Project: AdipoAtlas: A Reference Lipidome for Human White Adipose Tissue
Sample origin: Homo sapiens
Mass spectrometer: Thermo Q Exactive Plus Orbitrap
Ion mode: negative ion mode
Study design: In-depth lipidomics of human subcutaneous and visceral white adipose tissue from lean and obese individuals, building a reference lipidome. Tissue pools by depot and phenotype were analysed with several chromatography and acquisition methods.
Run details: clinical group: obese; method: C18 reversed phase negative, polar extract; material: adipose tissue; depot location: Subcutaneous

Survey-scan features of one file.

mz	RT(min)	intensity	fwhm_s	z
112.986	15.54	3.4e6	5	-
212.075	15.54	1.4e6	3	-
212.075	15.58	1.6e6	2	-
174.956	15.62	2.7e6	10	-
212.075	15.64	1.5e6	3	-
248.960	15.67	1.5e6	7	-
132.868	15.68	2.2e6	6	-
132.868	15.74	2.2e6	3	-
212.075	15.79	1.6e6	10	-
112.985	15.80	3.7e6	13	-
132.868	15.81	2.5e6	5	-
132.868	15.85	2.8e6	3	-
174.956	15.85	2.8e6	21	-
248.960	15.85	1.7e6	18	-
212.075	15.86	1.4e6	2	-
134.865	15.86	1.7e6	23	-
112.985	15.88	3.8e6	7	-
132.868	15.88	2.9e6	9	-
212.075	15.89	1.5e6	2	-
112.986	15.92	3.5e6	3	-
212.075	15.92	1.6e6	5	-
212.075	16.02	1.6e6	4	-
112.985	16.04	3.9e6	6	-
132.868	16.04	2.3e6	3	-
554.479	16.06	1.8e6	9	1
248.960	16.07	1.8e6	5	1
212.075	16.07	1.6e6	3	-
242.943	16.07	1.5e6	92	-
740.546	16.08	2.2e6	13	1
112.985	16.09	5.2e6	7	1
174.956	16.09	3.8e6	12	1
158.978	16.09	1.6e6	4	1
212.075	16.11	1.6e6	2	-
112.985	16.15	4.3e6	3	-
774.537	16.17	1.4e6	9	1
212.075	16.18	1.9e6	4	-
580.494	16.19	8.9e6	9	1
773.533	16.19	3.2e6	9	-
747.566	16.24	1.3e7	14	1
132.868	16.24	1.7e6	3	-
212.075	16.25	1.7e6	5	-
112.985	16.28	2.9e6	7	-
815.553	16.29	1.4e6	17	1
212.075	16.31	1.5e6	6	-
132.868	16.32	1.8e6	2	-
132.868	16.34	1.8e6	9	-
112.985	16.42	1.9e6	8	-
212.075	16.44	1.7e6	4	-
132.868	16.47	1.2e6	3	-
112.985	16.52	1.5e6	3	-
776.544	16.53	4.0e6	12	1
212.075	16.56	1.7e6	6	-
174.956	16.60	1.4e6	2	-
826.560	16.61	5.8e6	12	1
112.985	16.64	1.5e6	10	-
132.868	16.65	1.1e6	12	-
212.075	16.71	1.7e6	10	-
600.521	16.75	7.5e6	11	1
802.560	16.75	1.0e7	17	1
212.075	16.83	1.7e6	4	-
828.576	16.85	1.8e6	15	1
112.985	16.85	1.4e6	6	-
174.956	16.89	1.5e6	18	-
212.075	16.94	1.5e6	3	-
132.868	16.95	1.3e6	8	-
112.985	16.96	1.9e6	10	-
174.956	16.96	1.7e6	7	-
212.075	17.00	1.6e6	5	-
112.985	17.03	2.0e6	7	-
212.075	17.07	1.7e6	3	-
797.604	17.13	5.0e6	13	1
212.075	17.18	1.6e6	5	-
810.565	17.20	4.2e6	15	1
174.956	17.27	1.6e6	16	-
212.075	17.29	1.5e6	5	-
112.985	17.30	1.7e6	18	-
112.985	17.32	1.6e6	2	-
722.513	17.38	6.4e6	10	1
748.528	17.38	2.1e6	12	1
212.075	17.39	1.7e6	5	-
132.868	17.46	1.2e6	3	-
212.075	17.49	1.6e6	7	-
174.956	17.49	1.6e6	5	-
582.510	17.54	5.4e6	11	1
786.565	17.54	2.4e6	16	1
812.581	17.54	1.3e6	16	1
174.956	17.58	1.8e6	7	-
112.985	17.62	2.2e6	20	-
174.956	17.64	2.0e6	17	-
132.868	17.64	1.5e6	4	-
132.868	17.65	1.5e6	12	-
212.075	17.67	1.7e6	7	-
612.521	17.70	8.5e6	10	1
212.075	17.78	1.7e6	6	-
775.597	17.81	1.9e6	13	1
778.560	17.82	2.9e6	13	1
212.075	17.87	1.6e6	5	-
112.986	17.89	1.1e6	3	-
804.576	17.92	1.2e7	13	1
212.075	17.95	1.7e6	5	-
174.956	17.97	1.3e6	5	-
854.591	17.99	2.3e6	14	1
174.956	18.08	1.6e6	8	-
212.075	18.09	1.7e6	12	-
132.868	18.12	1.1e6	8	-
112.985	18.13	1.8e6	12	-
766.539	18.16	1.8e6	10	1
212.075	18.20	1.5e6	3	-
830.592	18.22	4.8e6	16	1
174.956	18.22	1.7e6	7	-
174.956	18.25	1.8e6	2	-
112.985	18.27	2.0e6	3	-
212.075	18.27	1.5e6	4	-
174.956	18.33	2.0e6	5	-
132.868	18.35	1.5e6	3	-
132.868	18.37	1.8e6	3	-
112.985	18.44	3.0e6	11	-
132.868	18.44	1.9e6	6	-
174.956	18.46	2.3e6	21	-
112.985	18.49	2.9e6	8	-
788.581	18.52	1.2e6	16	1
212.075	18.63	1.5e6	2	-
212.075	18.66	1.6e6	4	-
132.868	18.67	1.9e6	2	-
700.528	18.67	1.3e6	11	1
750.544	18.70	3.0e6	11	1
112.986	18.73	2.3e6	4	-
132.868	18.75	1.8e6	4	-
212.075	18.77	1.7e6	7	-
112.986	18.80	2.8e6	3	-
132.868	18.86	1.9e6	5	-
212.075	18.86	1.6e6	5	-
112.985	18.88	3.0e6	3	-
112.985	18.92	3.2e6	4	-
132.868	18.95	1.9e6	5	-
174.956	18.99	2.5e6	27	-
112.985	19.00	3.2e6	7	-
212.075	19.07	1.6e6	8	-
112.985	19.08	2.9e6	4	-
855.659	19.10	1.4e6	14	1
212.075	19.12	1.6e6	10	-
112.985	19.15	2.7e6	9	-
132.868	19.15	1.4e6	5	-
803.628	19.17	1.3e6	12	1
132.868	19.20	1.1e6	2	-
832.607	19.25	2.6e6	16	1
174.956	19.25	2.4e6	8	-
132.868	19.25	1.4e6	6	-
212.075	19.30	1.6e6	6	-
112.985	19.32	2.9e6	2	-
829.644	19.32	1.2e6	19	1
112.985	19.37	3.2e6	4	-
132.868	19.38	1.7e6	4	-
248.960	19.44	1.2e6	9	-
134.865	19.55	1.6e6	19	-
132.868	19.56	2.2e6	3	-
248.960	19.56	1.5e6	9	-
112.985	19.57	4.3e6	7	-
132.868	19.57	2.4e6	9	-
212.075	19.59	1.6e6	16	-
112.985	19.63	4.4e6	5	-
132.868	19.72	2.5e6	4	-
134.865	19.72	1.3e6	4	-
112.985	19.73	4.6e6	13	-
248.960	19.73	1.7e6	23	-
622.578	19.73	1.5e6	9	1
212.075	19.76	1.7e6	5	-
132.868	19.79	2.4e6	4	-
132.868	19.82	2.4e6	4	-
134.865	19.82	1.2e6	13	-
112.985	19.90	4.2e6	5	-
212.075	19.90	1.6e6	5	-
132.868	19.92	2.4e6	7	-
690.604	19.94	2.4e6	11	1
112.985	19.98	4.2e6	2	-
112.985	20.04	4.1e6	8	-
212.075	20.07	1.6e6	4	-
112.985	20.09	3.6e6	3	-
212.075	20.12	1.7e6	7	-
132.868	20.20	1.8e6	11	-
664.588	20.20	1.6e6	9	1
112.985	20.20	3.8e6	8	-
857.675	20.20	3.4e6	18	1
112.985	20.23	3.9e6	9	-
212.075	20.24	1.7e6	5	-
212.075	20.34	1.8e6	5	-
112.985	20.36	3.6e6	3	-
831.660	20.36	2.7e6	17	1
212.075	20.39	1.6e6	3	-
132.868	20.47	1.9e6	3	-
132.868	20.53	2.0e6	5	-
212.075	20.54	1.5e6	5	-
112.985	20.58	4.6e6	12	-
112.985	20.61	4.7e6	3	-
676.625	20.63	1.4e6	10	1
112.985	20.66	4.7e6	2	-
212.075	20.66	1.7e6	5	-
132.868	20.68	2.4e6	3	-
112.985	20.70	5.1e6	3	-
174.956	20.71	3.7e6	86	-
112.985	20.72	5.1e6	10	-
132.868	20.74	2.5e6	6	-
134.865	20.77	1.2e6	9	-
212.075	20.78	1.7e6	6	-
650.609	20.81	1.3e6	10	1
692.620	20.91	2.1e6	10	1
112.985	20.95	5.1e6	6	-
132.868	20.95	2.5e6	3	-
134.865	20.95	1.2e6	6	-
112.985	20.98	5.3e6	4	-
248.960	20.98	1.9e6	33	-
212.075	21.05	1.8e6	6	-
132.868	21.08	2.5e6	4	-
112.985	21.10	5.3e6	8	-
666.604	21.13	1.2e6	10	1
134.865	21.13	1.1e6	6	-
692.620	21.15	2.0e6	10	1
134.865	21.16	1.2e6	4	-
132.868	21.17	2.5e6	9	-
212.075	21.17	1.6e6	4	-
112.985	21.21	5.4e6	7	-
212.075	21.23	1.7e6	6	-
134.865	21.23	1.2e6	2	-
112.985	21.27	5.5e6	4	-
132.868	21.27	2.6e6	6	-
316.948	21.29	1.9e6	53	-
212.075	21.31	1.6e6	6	-
134.865	21.31	1.2e6	8	-
112.985	21.32	5.6e6	8	-
174.956	21.33	4.0e6	299	-
132.868	21.41	2.4e6	4	-
212.075	21.41	1.6e6	3	-
134.865	21.41	1.2e6	13	-
859.691	21.44	1.6e6	17	-
212.075	21.48	1.7e6	5	-
212.075	21.53	1.6e6	5	-
112.986	21.54	5.2e6	3	-
316.948	21.55	1.6e6	10	-
112.985	21.59	5.5e6	6	-
132.868	21.59	2.2e6	2	-
158.978	21.61	1.2e6	119	-
132.868	21.66	2.5e6	5	-
212.075	21.66	1.6e6	4	-
212.075	21.73	1.6e6	5	-
132.868	21.75	2.5e6	6	-
134.865	21.75	1.2e6	12	-
212.075	21.82	1.8e6	5	-
132.868	21.86	2.5e6	3	-
158.978	21.86	1.2e6	47	-
132.868	21.91	2.6e6	4	-
212.075	21.94	1.7e6	15	-
134.865	21.97	1.2e6	6	-
132.868	21.98	2.5e6	7	-
134.865	22.05	1.1e6	6	-
112.986	22.08	6.1e6	3	-
132.868	22.10	2.5e6	15	-
134.865	22.17	1.1e6	6	-
112.985	22.18	6.3e6	10	-
112.985	22.21	6.3e6	3	-
212.075	22.25	1.7e6	15	-
316.948	22.30	2.4e6	50	-
112.985	22.31	6.4e6	9	-
134.865	22.36	1.2e6	14	-
132.868	22.37	2.4e6	6	-
708.651	22.44	1.9e6	9	-
112.985	22.44	6.6e6	6	-
132.868	22.44	2.2e6	8	-
134.865	22.47	1.1e6	6	-
212.075	22.50	1.6e6	5	-
132.868	22.56	2.1e6	5	-
112.985	22.61	6.7e6	12	-
212.075	22.64	1.7e6	25	-
112.986	22.69	6.8e6	2	-
112.985	22.70	6.9e6	4	-
134.865	22.72	1.1e6	9	-
132.868	22.73	2.0e6	3	-
112.985	22.84	6.9e6	11	-
132.868	22.86	2.1e6	5	-
112.986	22.93	6.9e6	3	-
248.960	22.93	3.1e6	146	-
520.910	22.94	1.2e6	141	1
132.868	23.01	1.8e6	4	-
212.075	23.08	1.7e6	16	-
112.985	23.11	7.1e6	9	-
132.868	23.19	1.7e6	5	-
112.986	23.24	6.6e6	3	-
212.075	23.24	1.7e6	10	-
132.868	23.24	1.7e6	5	-
112.985	23.26	7.0e6	3	-
112.986	23.30	6.9e6	2	-
112.986	23.37	6.9e6	3	-
132.868	23.37	1.5e6	3	-
112.985	23.40	7.1e6	10	-
112.985	23.63	7.3e6	8	-
112.985	23.67	7.3e6	5	-
212.075	23.72	1.7e6	27	-
112.986	23.74	7.1e6	3	-
112.985	23.82	7.3e6	8	-
112.985	23.97	7.2e6	5	-
132.868	23.97	1.3e6	10	-
112.985	24.08	7.3e6	7	-
212.075	24.13	1.9e6	19	-
112.985	24.15	7.9e6	2	-
112.985	24.22	8.0e6	13	1
112.986	24.37	7.1e6	2	-
132.868	24.38	1.3e6	5	-
112.986	24.40	7.0e6	3	1
132.868	24.48	1.4e6	6	-
112.986	24.51	6.7e6	3	-
212.075	24.52	1.6e6	6	-
112.986	24.63	7.4e6	3	-
112.985	24.66	7.5e6	3	-
212.075	24.66	1.8e6	30	-
248.960	24.68	3.1e6	92	-
112.985	24.70	8.1e6	8	-
158.978	24.70	1.5e6	74	-
112.985	24.87	7.6e6	11	-
132.868	25.06	1.6e6	5	-
132.868	25.10	1.5e6	2	-
112.985	25.12	7.4e6	10	1
212.075	25.12	1.6e6	5	-
316.948	25.17	2.9e6	171	-
132.868	25.19	1.7e6	8	-
212.075	25.21	1.7e6	6	-
112.985	25.24	7.5e6	5	-
212.075	25.27	1.6e6	4	-
112.986	25.30	7.0e6	2	1
132.868	25.34	1.5e6	5	-
112.985	25.39	7.4e6	7	-
316.948	25.40	2.8e6	13	-
112.985	25.44	7.4e6	5	-
212.075	25.44	1.7e6	10	-
112.985	25.54	7.4e6	6	-
112.986	25.57	7.3e6	2	-
212.075	25.58	1.6e6	9	-
112.985	25.71	7.4e6	4	-
212.075	25.78	1.7e6	4	-
212.075	25.81	1.6e6	4	-
132.868	25.82	1.8e6	5	-
112.985	25.84	7.5e6	8	-
248.960	25.84	3.3e6	129	-
212.075	25.94	1.7e6	11	-
112.986	25.95	7.3e6	2	-
132.868	26.01	1.7e6	4	-
112.985	26.14	7.3e6	4	-
132.868	26.19	1.9e6	12	-
212.075	26.19	1.6e6	14	-
132.868	26.21	1.9e6	2	-
112.985	26.21	7.4e6	6	-
112.985	26.27	7.3e6	4	-
212.075	26.30	1.6e6	3	-
112.986	26.32	7.2e6	5	-
212.075	26.37	1.7e6	8	-
112.986	26.45	7.2e6	3	-
112.986	26.53	7.4e6	4	-
112.985	26.56	7.3e6	3	-
112.985	26.62	7.4e6	5	-
212.075	26.72	1.6e6	7	-
112.985	26.74	7.4e6	7	-
112.986	26.81	7.0e6	2	-
132.868	26.81	2.0e6	5	-
212.075	26.85	1.7e6	3	-
112.985	26.88	7.3e6	7	-
212.075	26.88	1.6e6	6	-
132.868	26.89	2.1e6	2	-
112.986	26.96	7.0e6	2	-
212.075	26.97	1.5e6	2	-
132.868	27.00	2.1e6	4	-
112.985	27.01	7.3e6	4	-
134.865	27.02	1.1e6	8	-
112.986	27.04	7.6e6	5	-
112.985	27.17	7.3e6	3	-
132.868	27.19	2.1e6	4	-
212.075	27.21	1.6e6	17	-
112.985	27.30	7.4e6	3	-
134.865	27.36	1.2e6	3	-
134.865	27.43	1.2e6	3	-
452.923	27.45	1.9e6	163	-
112.986	27.46	8.2e6	10	1
248.960	27.46	3.7e6	5	1
316.948	27.46	3.2e6	122	-
384.935	27.46	2.1e6	198	-
520.910	27.46	1.4e6	159	1
180.973	27.46	1.2e6	397	1
112.985	27.48	7.7e6	3	-
362.941	27.49	1.3e6	7	1
158.978	27.50	3.4e6	6	1
226.966	27.50	1.8e6	5	1
134.865	27.51	4.8e6	3	-
378.918	27.51	1.8e6	17	1
136.863	27.51	1.5e6	7	-
132.868	27.52	5.9e6	6	-
310.931	27.52	1.4e6	7	1
242.943	27.53	2.8e6	7	1
232.764	27.54	4.5e6	4	-
234.761	27.54	2.9e6	4	-
230.766	27.54	2.5e6	5	-
440.889	27.54	1.6e6	6	1
288.936	27.55	1.9e6	7	1
372.901	27.55	1.9e6	8	-
